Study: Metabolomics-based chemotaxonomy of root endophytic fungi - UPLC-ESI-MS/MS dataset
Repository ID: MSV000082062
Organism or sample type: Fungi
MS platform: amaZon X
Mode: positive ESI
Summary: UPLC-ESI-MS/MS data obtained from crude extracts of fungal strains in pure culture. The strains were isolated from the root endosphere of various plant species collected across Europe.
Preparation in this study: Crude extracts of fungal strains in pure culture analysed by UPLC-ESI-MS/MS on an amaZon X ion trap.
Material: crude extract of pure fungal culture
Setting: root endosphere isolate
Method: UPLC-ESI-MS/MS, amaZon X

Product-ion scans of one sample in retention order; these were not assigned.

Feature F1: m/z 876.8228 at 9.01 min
465.219;0.13
493.206;0.07
511.158;0.05
594.271;0.04
612.269;0.51
613.263;0.16
614.237;0.06
639.273;0.12
640.213;0.23
652.245;0.12
653.205;0.07
657.266;1.00
658.237;0.92
659.211;0.27
660.166;0.05
675.304;0.05
830.311;0.07
831.283;0.05
848.340;0.16
849.340;0.09
858.296;0.46
859.305;0.17

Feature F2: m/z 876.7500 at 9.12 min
433.203;0.05
465.234;0.11
493.214;0.05
511.247;0.04
596.270;0.04
612.239;0.53
613.295;0.25
614.251;0.06
639.302;0.09
640.224;0.26
641.260;0.07
652.218;0.14
653.236;0.04
657.272;0.98
658.231;1.00
659.231;0.31
830.360;0.06
831.314;0.04
848.337;0.20
849.303;0.10
858.310;0.44
859.291;0.18

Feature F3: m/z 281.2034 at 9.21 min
147.101;0.03
156.162;0.03
161.162;0.04
163.164;0.06
170.126;0.03
175.124;0.04
179.176;0.04
180.053;0.05
189.148;0.05
198.154;0.03
205.100;1.00
206.101;0.08
220.047;0.21
221.147;0.04
231.077;0.15
235.054;0.06
245.198;0.47
246.185;0.07
252.061;0.08
261.163;0.04
263.159;0.82
264.160;0.11

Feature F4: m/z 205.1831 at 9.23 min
107.053;0.38
121.140;0.27
123.053;1.00
135.146;0.35
147.081;0.91
163.059;0.35
180.990;0.42
193.053;0.45

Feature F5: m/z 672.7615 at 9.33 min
247.144;0.39
339.296;0.07
375.256;0.05
398.216;0.13
408.268;0.09
426.254;0.24
427.276;0.08
466.152;0.08
493.236;0.11
494.247;0.10
511.345;0.34
512.335;0.14
513.348;0.06
529.318;0.07
546.167;0.26
609.229;0.05
636.321;0.07
644.227;0.05
645.396;0.06
654.275;1.00
655.284;0.30
656.303;0.15

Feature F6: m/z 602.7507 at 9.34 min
241.137;0.19
325.355;0.05
325.765;0.04
340.202;0.03
354.185;0.46
355.241;0.10
443.270;0.04
456.272;0.03
461.272;0.23
462.347;0.09
467.230;0.12
482.258;0.17
482.746;0.20
531.772;1.00
532.258;0.53
532.705;0.15
555.257;0.07
561.312;0.04
567.280;0.04
586.297;0.03
593.279;0.04
593.759;0.04

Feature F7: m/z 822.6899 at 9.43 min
334.106;0.08
352.143;0.09
372.138;0.12
390.128;0.19
394.143;0.10
471.176;0.17
489.187;0.68
490.185;0.15
598.175;0.46
599.196;0.11
618.178;0.10
636.215;1.00
637.156;0.24
663.230;0.29
664.235;0.08
681.209;0.22
682.251;0.11
777.305;0.07
794.354;0.23
795.280;0.10
804.320;0.45
805.304;0.25

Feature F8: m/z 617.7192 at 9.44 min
201.080;0.05
214.040;0.05
215.098;0.02
232.089;0.17
261.248;0.17
317.238;0.05
335.216;0.03
360.190;0.03
386.148;0.03
388.295;0.14
401.173;0.07
451.232;0.02
453.359;0.02
471.272;0.05
473.280;0.04
529.133;0.09
530.024;0.03
583.228;0.08
599.320;0.10
600.265;0.26
601.212;1.00
602.233;0.44

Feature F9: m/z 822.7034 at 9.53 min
334.164;0.08
352.161;0.10
372.174;0.13
390.155;0.25
394.228;0.08
451.246;0.10
471.183;0.10
489.163;0.68
490.205;0.14
598.200;0.42
599.160;0.14
618.200;0.11
636.180;1.00
637.166;0.29
663.185;0.25
664.159;0.08
681.177;0.26
682.272;0.09
794.319;0.25
795.272;0.08
804.292;0.50
805.329;0.39

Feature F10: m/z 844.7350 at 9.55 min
366.194;0.04
412.110;0.03
434.105;0.03
465.219;0.09
511.229;0.09
512.179;0.04
612.269;0.13
613.206;0.05
620.214;0.11
621.193;0.05
640.211;0.12
641.249;0.06
658.241;1.00
659.252;0.42
660.184;0.08
816.359;0.03
817.382;0.04
824.304;0.04
825.140;0.05
826.300;0.28
827.225;0.11
842.420;0.07

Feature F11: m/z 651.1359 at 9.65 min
211.074;0.04
239.078;0.48
240.052;0.07
310.132;0.26
311.195;0.08
338.149;1.00
339.117;0.17
451.219;0.51
452.191;0.08
525.291;0.03
531.793;0.05
532.231;0.02
532.742;0.03
555.342;0.04
564.210;0.14
565.244;0.04
566.341;0.03
608.306;0.05
615.726;0.04
616.368;0.03
632.196;0.02
642.767;0.03

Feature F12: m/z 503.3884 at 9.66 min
299.145;0.04
349.165;0.10
485.231;1.00
486.231;0.30
487.218;0.04
